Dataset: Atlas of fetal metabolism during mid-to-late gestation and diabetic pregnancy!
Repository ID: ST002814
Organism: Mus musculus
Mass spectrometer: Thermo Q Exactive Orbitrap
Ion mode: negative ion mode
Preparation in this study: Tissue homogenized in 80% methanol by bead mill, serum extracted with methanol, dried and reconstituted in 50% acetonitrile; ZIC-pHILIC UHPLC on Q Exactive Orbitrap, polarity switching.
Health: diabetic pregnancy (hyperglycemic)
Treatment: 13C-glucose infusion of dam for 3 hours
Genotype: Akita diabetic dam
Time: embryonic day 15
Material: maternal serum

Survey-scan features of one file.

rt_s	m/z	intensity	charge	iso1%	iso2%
595	477.0731	2.0e5	-	-	-
595	205.0338	9.5e4	-	-	-
599	184.9839	1.3e5	-	-	-
599	118.9968	1.0e5	-	-	-
602	391.0627	1.8e5	-	-	-
602	168.9795	1.7e5	-	-	-
602	182.8967	1.3e5	-	-	-
602	182.9372	1.3e5	-	-	-
602	190.0341	1.3e5	-	-	-
602	239.1388	6.4e4	-	-	-
602	73.0279	4.8e4	-	-	-
602	239.0584	4.0e4	-	-	-
605	431.0138	3.8e5	-	-	-
605	449.0243	2.5e5	-	-	-
605	201.1342	2.2e5	-	-	-
605	313.0027	1.4e5	-	-	-
605	146.0441	9.0e4	-	-	-
605	147.0282	8.0e4	-	-	-
605	627.1359	6.2e4	-	-	-
605	661.0940	6.0e4	-	-	-
605	725.1113	5.1e4	-	-	-
605	103.9972	4.7e4	-	-	-
605	182.9780	4.0e4	-	-	-
605	278.2476	3.7e4	-	-	-
605	312.0067	3.6e4	-	-	-
605	96.9428	2.9e4	-	-	-
605	186.1122	2.8e4	-	-	-
605	840.0104	2.2e4	-	-	-
609	165.0388	4.6e5	1	7	-
609	411.0404	3.7e5	1	13	-
609	335.0458	1.4e5	-	-	-
609	509.0168	1.2e5	-	-	-
609	433.0227	1.1e5	-	-	-
609	525.9396	8.7e4	-	-	-
609	307.1500	7.3e4	-	-	-
609	390.9793	6.0e4	-	-	-
609	467.9557	5.9e4	-	-	-
609	427.0038	5.1e4	-	-	-
609	530.9984	5.0e4	-	-	-
609	170.9952	4.4e4	-	-	-
609	154.0603	3.3e4	-	-	-
609	357.0275	3.1e4	-	-	-
609	157.0488	2.9e4	-	-	-
609	195.0496	2.8e4	-	-	-
609	282.0060	2.8e4	-	-	-
609	471.0062	2.6e4	-	-	-
609	311.1676	2.0e4	-	-	-
609	182.9491	1.9e4	-	-	-
609	184.0596	1.8e4	-	-	-
609	228.2034	1.8e4	-	-	-
612	194.9449	3.6e5	-	-	-
612	174.9453	2.3e5	-	-	-
612	216.9269	1.7e5	-	-	-
612	118.9498	1.6e5	-	-	-
612	236.0221	1.6e5	-	-	-
612	308.0562	1.1e5	-	-	-
612	176.9343	1.1e5	-	-	-
612	254.9121	9.3e4	-	-	-
612	158.9423	9.2e4	-	-	-
612	136.9604	7.1e4	-	-	-
612	172.9564	6.2e4	-	-	-
612	314.9039	6.1e4	-	-	-
612	259.0120	5.6e4	-	-	-
612	254.9912	5.1e4	-	-	-
612	224.9145	4.8e4	-	-	-
612	196.9275	4.8e4	-	-	-
612	292.9224	4.2e4	-	-	-
612	180.9505	3.6e4	-	-	-
612	206.0451	3.3e4	-	-	-
612	286.0117	3.3e4	-	-	-
612	166.9557	2.9e4	-	-	-
612	98.9722	2.6e4	-	-	-
612	96.9786	2.6e4	-	-	-
612	96.9931	2.5e4	-	-	-
612	276.9307	2.0e4	-	-	-
612	134.9238	2.0e4	-	-	-
612	254.9264	1.7e4	-	-	-
615	611.1415	2.3e5	1	29	-
615	175.0230	1.4e5	-	-	-
615	261.0006	1.4e5	-	-	-
615	257.9905	1.2e5	1	20	-
615	122.9659	9.1e4	-	-	-
615	186.9634	8.5e4	-	-	-
615	198.9527	4.1e4	-	-	-
615	184.9342	2.8e4	-	-	-
615	182.9786	2.5e4	-	-	-
615	332.9573	2.2e4	-	-	-
615	204.9972	2.0e4	-	-	-
615	79.9548	2.0e4	-	-	-
615	200.9849	1.9e4	-	-	-
615	371.0001	1.6e4	-	-	-
615	143.0108	1.5e4	-	-	-
619	351.0552	3.6e5	1	20	10
619	216.9173	2.4e5	-	-	-
619	411.0300	1.2e5	-	-	-
619	365.1181	1.1e5	-	-	-
619	270.9241	9.7e4	-	-	-
619	182.9540	9.6e4	-	-	-
619	314.8945	7.8e4	-	-	-
619	184.9667	5.6e4	-	-	-
619	166.9735	5.2e4	-	-	-
619	272.9135	4.9e4	-	-	-
619	233.1534	4.9e4	-	-	-
619	358.9538	3.8e4	-	-	-
619	433.0104	2.7e4	-	-	-
619	232.8912	1.9e4	-	-	-
622	308.0465	1.4e5	-	-	-
622	238.8901	1.0e5	-	-	-
622	508.9973	8.4e4	-	-	-
622	525.9296	3.7e4	-	-	-
622	218.9427	3.5e4	-	-	-
622	296.9204	3.2e4	-	-	-
622	254.9324	3.1e4	-	-	-
622	306.9963	2.9e4	-	-	-
622	136.9509	2.7e4	-	-	-
622	426.9943	2.6e4	-	-	-
622	623.8994	2.3e4	-	-	-
622	180.9411	2.3e4	-	-	-
622	334.8685	2.2e4	-	-	-
622	254.8644	2.1e4	-	-	-
622	554.1202	2.1e4	-	-	-
622	120.9361	2.0e4	-	-	-
622	249.1486	1.8e4	-	-	-
622	122.0311	1.5e4	-	-	-
622	105.0362	1.5e4	-	-	-
626	138.9689	4.0e5	-	-	-
626	96.9329	3.3e5	-	-	-
626	96.9548	2.1e5	-	-	-
626	194.8988	2.0e5	-	-	-
626	96.9830	1.9e5	-	-	-
626	96.9614	1.5e5	-	-	-
626	182.9900	1.2e5	-	-	-
626	307.0770	9.6e4	-	-	-
626	115.0020	8.4e4	-	-	-
626	352.8309	8.1e4	-	-	-
626	96.9539	7.6e4	-	-	-
626	405.0436	6.1e4	-	-	-
626	94.9913	3.2e4	-	-	-
626	102.0365	3.0e4	-	-	-
626	374.8515	2.9e4	-	-	-
626	472.8179	2.7e4	-	-	-
626	184.9527	2.7e4	-	-	-
626	216.9417	2.4e4	-	-	-
626	140.9649	2.3e4	-	-	-
626	254.2477	2.2e4	-	-	-
626	358.8661	1.9e4	-	-	-
626	469.2007	1.8e4	-	-	-
629	174.9357	5.1e5	-	-	-
629	292.8935	3.3e5	-	-	-
629	97.9578	3.0e5	-	-	-
629	176.9153	3.0e5	-	-	-
629	254.8928	3.0e5	-	-	-
629	434.8228	2.8e5	-	-	-
629	412.8410	2.7e5	-	-	-
629	218.9036	2.3e5	-	-	-
629	316.8709	2.3e5	-	-	-
629	232.8818	2.1e5	-	-	-
629	406.0131	1.9e5	1	8	-
629	254.9025	1.6e5	-	-	-
629	330.8490	1.6e5	-	-	-
629	503.9802	1.3e5	-	-	-
629	79.9554	1.2e5	-	-	-
629	182.8974	1.1e5	-	-	-
629	236.8823	8.9e4	-	-	-
629	198.9175	8.2e4	-	-	-
629	450.7971	8.0e4	-	-	-
629	198.9257	6.9e4	-	-	-
629	428.8154	6.2e4	-	-	-
629	252.9135	5.8e4	-	-	-
629	374.8412	5.4e4	-	-	-
629	436.8187	5.0e4	-	-	-
629	218.9116	4.5e4	-	-	-
629	414.8372	3.9e4	-	-	-
629	315.8743	3.8e4	-	-	-
629	332.8457	3.5e4	-	-	-
629	256.8887	3.4e4	-	-	-
629	367.0083	3.3e4	-	-	-
629	294.8857	3.3e4	-	-	-
629	196.9508	3.2e4	-	-	-
629	316.8794	3.1e4	-	-	-
629	272.9033	2.8e4	-	-	-
629	178.9109	2.8e4	-	-	-
629	334.8591	2.7e4	-	-	-
629	276.8747	2.5e4	-	-	-
629	280.8892	2.2e4	-	-	-
629	586.9184	2.1e4	-	-	-
629	182.9419	1.8e4	-	-	-
629	85.0027	1.7e4	-	-	-
629	183.1009	1.6e4	-	-	-
629	173.0803	1.5e4	-	-	-
632	336.8571	4.9e5	-	-	-
632	96.9476	3.9e5	-	-	-
632	96.9328	3.7e5	-	-	-
632	194.8949	3.4e5	-	-	-
632	369.0036	3.0e5	1	14	-
632	96.9841	1.9e5	-	-	-
632	456.8052	1.4e5	-	-	-
632	183.9975	1.1e5	-	-	-
632	466.9698	1.0e5	-	-	-
632	194.9381	9.3e4	-	-	-
